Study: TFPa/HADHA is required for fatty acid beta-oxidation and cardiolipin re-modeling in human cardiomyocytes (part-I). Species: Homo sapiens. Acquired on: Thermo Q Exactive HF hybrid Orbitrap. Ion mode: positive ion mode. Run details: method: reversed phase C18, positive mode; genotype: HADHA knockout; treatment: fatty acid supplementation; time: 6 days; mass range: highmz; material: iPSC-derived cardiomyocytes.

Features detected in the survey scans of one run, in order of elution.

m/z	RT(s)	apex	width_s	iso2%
1516.427	520	3.8e4	4	-
1393.919	525	4.4e4	10	-
1371.936	525	3.8e4	11	37
1388.964	525	3.8e4	11	-
1523.858	525	6.0e4	7	-
1441.914	526	2.4e5	3	50
1463.898	526	2.0e5	7	-
1521.854	526	8.1e4	6	-
1544.966	527	6.8e4	5	-
1565.941	527	6.2e4	5	42
1597.888	527	9.5e4	5	-
1518.448	527	5.6e4	3	-
1444.927	527	5.0e4	7	-
1657.853	527	4.0e4	4	-
1520.961	527	4.0e4	6	-
1545.971	527	3.8e4	4	-
1521.978	528	2.8e5	7	-
1539.928	528	2.5e5	5	40
1543.961	528	9.3e4	5	-
1464.993	528	8.9e4	10	-
1528.429	528	5.3e4	2	-
1717.803	528	4.1e4	5	-
1529.940	528	4.0e4	2	-
1536.860	528	4.0e4	4	-
1673.816	528	3.9e4	5	-
1585.836	528	3.9e4	5	-
1515.422	528	1.5e5	4	-
1610.855	528	6.3e4	5	-
1502.003	529	1.3e5	8	-
1494.015	529	1.2e5	3	-
1476.898	529	9.2e4	3	-
1550.372	529	8.2e4	5	-
1591.862	529	7.9e4	4	-
1454.917	529	6.3e4	4	-
1573.374	529	5.6e4	6	-
1563.844	529	5.6e4	3	-
1524.860	529	5.4e4	8	-
1607.331	529	5.1e4	4	-
1724.740	529	4.9e4	4	-
1465.416	529	4.5e4	4	-
1675.820	529	4.2e4	4	68
1721.742	529	3.9e4	4	-
1602.356	529	3.8e4	5	-
1470.939	529	2.5e5	5	-
1519.384	529	1.7e5	4	-
1605.825	529	1.4e5	5	-
1523.982	529	1.3e5	7	-
1665.778	529	8.7e4	4	-
1663.783	529	7.2e4	4	-
1578.850	529	6.4e4	3	-
1599.880	529	5.9e4	4	-
1655.826	529	4.4e4	3	-
1383.396	529	4.0e4	4	81
1514.919	530	1.3e5	9	-
1615.864	530	7.7e4	5	-
1544.398	530	7.2e4	4	-
1577.346	530	5.8e4	3	-
1625.902	530	5.5e4	4	-
1668.783	530	5.2e4	4	-
1541.841	530	4.9e4	3	-
1495.380	530	4.7e4	3	-
1616.369	530	4.4e4	6	-
1536.363	530	4.2e4	5	-
1649.318	530	4.1e4	5	-
1487.403	530	8.2e4	4	-
1512.407	530	5.3e4	6	-
1722.742	530	4.0e4	4	-
1547.868	530	3.7e5	4	-
1468.428	530	3.3e5	4	24
1490.413	530	2.9e5	4	-
1478.916	530	2.3e5	4	-
1483.891	530	1.4e5	4	57
1519.878	530	1.3e5	3	-
1461.912	530	1.2e5	6	-
1609.836	530	1.0e5	4	-
1664.787	530	7.7e4	4	-
1578.344	530	6.7e4	3	67
1611.849	530	5.7e4	6	-
1506.867	530	5.6e4	4	-
1630.837	530	5.3e4	4	-
1498.401	530	4.5e4	4	-
1725.742	530	4.4e4	4	-
1671.793	530	4.2e4	2	-
1694.773	530	4.0e4	3	-
1627.812	530	3.9e4	2	-
1543.854	530	3.8e4	3	-
1637.306	530	3.8e4	4	-
1499.996	530	3.5e5	8	-
1551.876	530	1.1e5	5	-
1548.371	530	8.3e4	4	-
1417.986	530	8.1e4	6	-
1587.877	530	7.5e4	6	-
1476.410	530	7.2e4	4	-
1649.819	530	5.5e4	5	-
1608.325	530	5.3e4	4	-
1674.819	530	4.5e4	4	-
1517.021	531	3.1e5	8	-
1632.842	531	1.6e5	6	62
1498.976	531	1.4e5	5	-
1561.374	531	1.1e5	3	-
1558.900	531	9.5e4	5	-
1486.902	531	8.4e4	5	-
1690.801	531	7.0e4	6	95
1527.919	531	6.9e4	2	-
1557.400	531	6.7e4	3	-
1425.064	531	5.7e4	5	-
1592.860	531	5.6e4	5	78
1441.195	531	5.5e4	4	-
1590.357	531	5.2e4	4	-
1530.885	531	4.6e4	4	-
1750.752	531	4.4e4	4	65
1586.380	531	4.3e4	5	-
1619.324	531	3.8e4	5	-
1531.893	531	1.3e5	3	-
1489.418	531	1.1e5	4	-
1616.867	531	9.1e4	6	-
1286.862	531	6.9e4	4	-
1508.393	531	6.3e4	3	-
1657.844	531	6.2e4	4	97
1488.415	531	6.1e4	6	-
1603.353	531	5.0e4	5	-
1534.900	531	4.3e4	3	-
1600.351	531	3.8e4	5	-
1492.430	531	4.2e5	4	-
1480.935	531	3.5e5	4	-
1503.422	531	3.3e5	5	-
1500.412	531	1.4e5	5	-
1500.902	531	8.4e4	3	-
1478.418	531	8.3e4	7	-
1558.377	531	6.2e4	4	71
1525.412	531	6.0e4	2	-
1512.070	531	5.7e4	5	-
1582.854	531	4.3e4	2	-
1570.368	531	4.2e4	4	-
1626.818	531	4.2e4	5	-
1586.863	531	3.8e4	2	-
1427.977	532	2.3e5	5	-
1543.394	532	1.1e5	4	-
1604.858	532	9.9e4	3	-
1568.869	532	9.3e4	3	-
1543.034	532	5.4e4	2	-
1787.228	532	1.1e5	4	-
1537.083	533	3.4e5	5	-
1467.217	533	3.3e5	5	44
1518.025	533	2.8e5	8	-
1472.173	533	2.4e5	4	-
1473.060	533	2.2e5	5	-
1551.097	533	2.1e5	4	-
1497.045	533	1.6e5	3	-
1469.112	533	1.4e5	4	-
1520.896	533	1.4e5	6	-
1450.253	533	1.3e5	2	-
1432.973	533	1.2e5	4	-
1477.980	533	1.1e5	3	-
1511.408	533	1.0e5	5	-
1473.239	533	8.9e4	5	-
1511.065	533	8.4e4	6	-
1510.040	533	6.1e4	2	-
1451.079	533	3.7e5	5	-
1468.173	533	3.3e5	5	-
1450.187	533	2.8e5	5	-
1484.452	533	1.5e5	7	-
1523.069	533	6.5e4	4	105
1529.892	533	4.7e4	3	-
1467.281	534	1.1e5	5	-
1520.393	534	8.9e4	4	-
1539.089	534	1.9e5	4	-
1786.220	534	1.1e5	5	-
1552.103	534	2.0e5	4	17
1482.946	534	2.0e5	5	-
1514.421	534	1.8e5	7	-
1431.969	534	1.2e5	4	-
1451.253	534	9.9e4	5	-
1469.445	534	7.4e4	3	-
1501.912	535	1.4e5	7	-
1510.409	535	1.2e5	7	-
1499.416	535	1.1e5	1	-
1455.991	535	8.7e4	4	-
1508.909	535	5.4e4	4	-
1451.145	535	3.3e5	3	-
1512.916	535	2.3e5	7	-
1483.450	535	1.8e5	7	-
1554.903	535	1.1e5	6	-
1507.930	535	9.4e4	5	-
1525.886	535	8.3e4	3	-
1592.866	535	8.1e4	4	-
1508.417	535	7.0e4	4	-
1500.909	535	7.0e4	1	-
1523.898	535	6.8e4	4	-
1637.864	535	6.6e4	1	-
1509.045	535	6.3e4	4	-
1591.886	535	5.7e4	4	-
1527.891	535	5.7e4	5	-
1550.387	535	7.5e4	4	-
1537.906	535	3.8e4	2	-
1544.402	536	5.6e4	4	-
1528.894	536	5.1e4	4	-
1468.415	536	4.8e4	2	-
1522.888	536	4.5e4	2	-
1512.409	536	5.1e4	2	-
1509.909	536	3.3e5	8	-
1496.451	536	1.5e5	6	-
1583.910	536	1.1e5	5	-
1541.893	536	9.7e4	2	-
1550.883	536	8.4e4	4	-
1564.886	536	8.4e4	3	72
1577.397	536	8.1e4	5	-
1563.385	536	7.6e4	2	-
1560.866	536	6.7e4	3	-
1561.378	536	5.7e4	2	-
1583.370	536	4.3e4	2	-
1540.920	536	3.9e4	7	-
1513.419	536	3.0e5	4	-
1574.385	536	2.1e5	3	-
1511.915	536	1.9e5	8	-
1631.841	536	1.9e5	5	-
1521.402	536	1.5e5	7	-
1567.869	536	1.4e5	5	-
1604.366	536	1.2e5	4	-
1602.869	536	1.0e5	2	-
1589.880	536	1.0e5	6	-
1547.892	536	1.0e5	4	-
1578.894	536	9.8e4	5	-
1571.372	536	9.8e4	1	-
1428.988	536	9.1e4	5	-
1569.871	536	8.7e4	4	-
1412.968	536	7.8e4	5	-
1633.341	536	7.5e4	6	-
1524.414	536	7.0e4	5	-
1526.894	536	6.9e4	2	-
1662.831	536	6.4e4	4	-
1565.397	536	5.9e4	5	-
1598.861	536	5.2e4	1	-
1579.379	536	4.7e4	3	-
1610.354	536	4.6e4	2	-
1544.900	537	2.6e5	3	-
1521.876	537	8.5e4	1	-
1543.900	537	7.6e4	3	-
1609.844	537	5.3e4	1	-
1600.360	537	5.2e4	2	-
1570.371	537	4.6e4	2	-
1553.898	537	8.1e4	6	-
1580.873	537	6.9e4	3	-
1501.417	537	5.6e4	1	-
1606.871	537	5.1e4	4	-
1582.371	537	4.1e4	4	-
1694.806	537	5.5e4	6	-
1579.890	537	6.2e4	3	-
1563.385	537	5.6e4	3	-
1662.318	537	4.9e4	5	-
1606.373	537	4.8e4	4	-
1576.889	538	3.1e5	5	-
1575.385	538	2.3e5	4	-
1635.855	538	1.3e5	5	43
1570.875	538	1.1e5	6	-
1522.405	538	1.0e5	8	-
1584.905	538	1.0e5	5	93
1661.845	538	8.6e4	1	-
1525.914	538	8.6e4	3	55
1603.363	538	8.5e4	4	-
1642.867	538	7.1e4	6	-
1433.945	538	6.9e4	4	-
1634.348	538	6.8e4	3	-
1552.390	538	6.7e4	4	-
1581.370	538	6.5e4	2	-
1592.362	538	5.8e4	3	36
1695.815	538	5.6e4	6	51
1699.826	538	5.5e4	4	77
1591.895	538	5.5e4	2	-
1610.847	538	5.1e4	3	-
1656.347	538	5.0e4	4	-
1535.410	538	4.0e4	2	-
1620.851	538	3.9e4	6	-
1604.866	538	1.2e5	4	-
1690.802	538	9.1e4	6	99
1533.903	538	8.2e4	5	-
1616.373	538	7.7e4	5	-
1618.371	538	7.6e4	4	-
1584.381	538	7.1e4	2	78
1555.405	538	7.0e4	3	-
1429.992	538	6.8e4	5	-
1595.881	538	5.8e4	5	-
1775.777	538	5.8e4	13	-
1651.822	538	5.5e4	3	-
1625.830	538	5.4e4	2	74
1581.865	538	5.4e4	5	-
1612.851	538	5.3e4	4	-
1749.752	538	5.3e4	6	93
1629.360	538	4.8e4	2	-
1615.360	538	4.8e4	3	-
1631.347	538	4.7e4	3	-
1773.771	538	4.3e4	6	-
1709.833	538	4.2e4	2	-
1643.340	538	4.1e4	2	-
1518.443	538	3.8e5	4	-
1558.414	538	2.0e5	4	-
1588.396	538	1.3e5	6	-
1515.434	538	1.1e5	5	-
1411.964	538	9.1e4	4	-
1618.877	538	6.8e4	6	-
1534.409	538	6.4e4	4	-
1623.857	538	4.8e4	2	-
1645.346	538	4.6e4	6	-
1747.760	538	4.6e4	6	-
1639.887	538	4.3e4	4	-
1734.789	538	4.3e4	4	-
1681.822	538	4.0e4	3	-
1655.840	539	5.4e4	4	-
1629.849	539	4.5e4	3	-
1587.895	539	1.7e5	6	-
1526.425	539	9.7e4	4	-
1593.873	539	8.4e4	6	-
1718.819	539	8.3e4	6	59
1641.871	539	6.7e4	5	-
1600.399	539	6.6e4	4	67
1556.901	539	5.2e4	5	-
1570.905	539	5.0e4	4	-
1663.327	539	4.8e4	4	-
1676.330	539	4.7e4	5	-
1635.348	539	4.4e4	3	-
1507.452	539	3.9e5	4	12
1507.955	539	3.1e5	4	-
1600.905	539	2.7e5	6	-
1543.950	539	2.5e5	6	-
1528.934	539	2.1e5	4	-
1557.912	539	1.5e5	4	-
1535.927	539	9.4e4	5	70
1689.799	539	8.2e4	6	-
1527.430	539	6.9e4	4	-
1556.408	539	6.4e4	3	-
1675.829	539	6.3e4	6	60
1543.446	539	6.0e4	4	-
1630.380	539	5.9e4	4	-
1523.412	539	5.4e4	7	-
1567.402	539	5.2e4	7	58
1653.833	539	5.0e4	7	-
1539.933	539	4.6e4	4	-
1611.854	539	4.4e4	3	-
1702.835	539	4.2e4	4	-
1538.419	539	4.2e4	4	-
1735.780	539	4.0e4	5	-
1621.860	539	3.9e4	3	-
1644.342	539	3.8e4	2	-
1596.368	539	3.8e4	2	-
1520.461	539	1.5e5	5	-
1657.857	539	1.2e5	9	-
1614.884	539	9.9e4	7	-
1661.868	539	8.2e4	5	-
1593.444	539	7.6e4	3	-
1748.766	539	4.4e4	7	-
1626.908	539	4.4e4	6	-
1578.404	539	4.4e4	5	-
1598.394	540	5.3e4	3	-
1528.438	540	4.1e4	5	-
1531.451	540	1.4e5	6	-
1590.427	540	6.8e4	4	-
1715.815	540	6.6e4	8	-
1629.875	540	5.9e4	4	-
1594.439	540	5.7e4	3	-
1521.457	540	5.5e4	2	-
1523.972	540	5.1e4	5	-
1777.773	540	4.9e4	6	-
1654.838	540	3.9e4	6	-
1697.820	541	4.0e4	2	-
1531.952	541	1.2e5	4	-
1437.982	541	1.1e5	6	48
1542.444	541	9.5e4	4	-
1544.959	541	8.9e4	10	-
1571.923	541	8.3e4	4	-
1592.450	541	7.8e4	2	-
1532.457	541	6.8e4	4	-
1647.851	541	5.4e4	6	-
1776.777	541	4.7e4	12	-
1662.879	541	4.7e4	3	-
1774.774	541	4.6e4	8	-
1700.841	541	4.4e4	5	-
1631.380	541	3.9e4	4	-
1599.902	541	2.3e5	8	-
1459.964	541	1.2e5	5	-
1456.012	541	1.2e5	4	17
1717.819	541	9.8e4	8	-
1521.474	541	6.9e4	2	-
1642.884	541	5.2e4	2	-
1659.358	541	5.0e4	5	-
1684.883	542	4.8e4	9	-
1461.975	542	4.6e4	6	-
1396.936	544	4.5e4	9	-
1395.931	546	5.2e4	11	-
1625.922	546	4.9e4	4	-
1421.947	547	4.0e5	9	-
1545.981	547	1.8e5	6	41
1443.926	547	1.8e5	5	-
1685.884	547	5.1e4	6	-
1523.872	547	4.5e4	5	-
1374.952	547	4.0e4	12	-
1465.912	547	1.5e5	6	-
1567.964	547	1.1e5	6	57
1627.928	548	7.1e4	4	-
1608.844	549	9.2e4	4	-
1546.409	549	7.6e4	6	-
